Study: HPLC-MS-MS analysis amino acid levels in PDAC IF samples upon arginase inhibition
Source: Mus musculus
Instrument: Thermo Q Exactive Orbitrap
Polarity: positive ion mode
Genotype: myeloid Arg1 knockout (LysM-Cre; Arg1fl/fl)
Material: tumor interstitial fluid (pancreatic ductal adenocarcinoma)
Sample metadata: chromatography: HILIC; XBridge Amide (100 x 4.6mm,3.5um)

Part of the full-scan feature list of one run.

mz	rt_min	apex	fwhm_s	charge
439.2811	3.61	1.2e5	10	-
331.2837	3.61	7.8e4	14	-
149.0597	3.61	7.4e4	8	-
407.3008	3.61	7.4e4	15	-
353.0784	3.61	7.3e4	11	-
452.3932	3.61	7.2e4	11	-
494.2061	3.61	7.2e4	10	-
376.3418	3.61	6.7e4	11	-
459.3782	3.61	6.5e4	6	-
383.3152	3.61	6.2e4	10	-
413.1948	3.61	6.0e4	7	-
315.1221	3.61	5.1e4	11	-
286.2010	3.61	4.6e4	6	-
337.1046	3.61	4.3e4	6	-
272.2218	3.61	4.2e4	10	-
359.3150	3.61	3.8e4	10	-
369.1254	3.61	3.7e4	7	-
338.3415	3.61	3.3e4	9	-
286.2374	3.61	2.6e4	7	-
386.2086	3.63	6.5e5	11	1
418.3523	3.63	3.3e5	11	1
438.3782	3.63	2.1e5	14	1
243.1013	3.63	1.7e5	13	-
332.1487	3.63	1.2e5	8	-
429.2516	3.63	1.0e5	11	-
484.8674	3.63	1.0e5	14	-
336.3255	3.63	8.9e4	11	-
407.1376	3.63	8.4e4	10	-
430.2221	3.63	6.6e4	7	-
454.3550	3.63	5.1e4	7	-
392.2918	3.63	4.6e4	7	-
128.1069	3.63	4.4e4	14	-
409.3197	3.63	4.4e4	7	-
480.4248	3.63	3.7e4	8	-
314.2682	3.63	3.2e4	8	-
340.0844	3.65	3.6e5	13	1
369.1823	3.65	1.5e5	11	-
98.3201	3.65	1.4e5	13	-
394.3525	3.65	1.4e5	10	-
350.3261	3.65	1.3e5	11	-
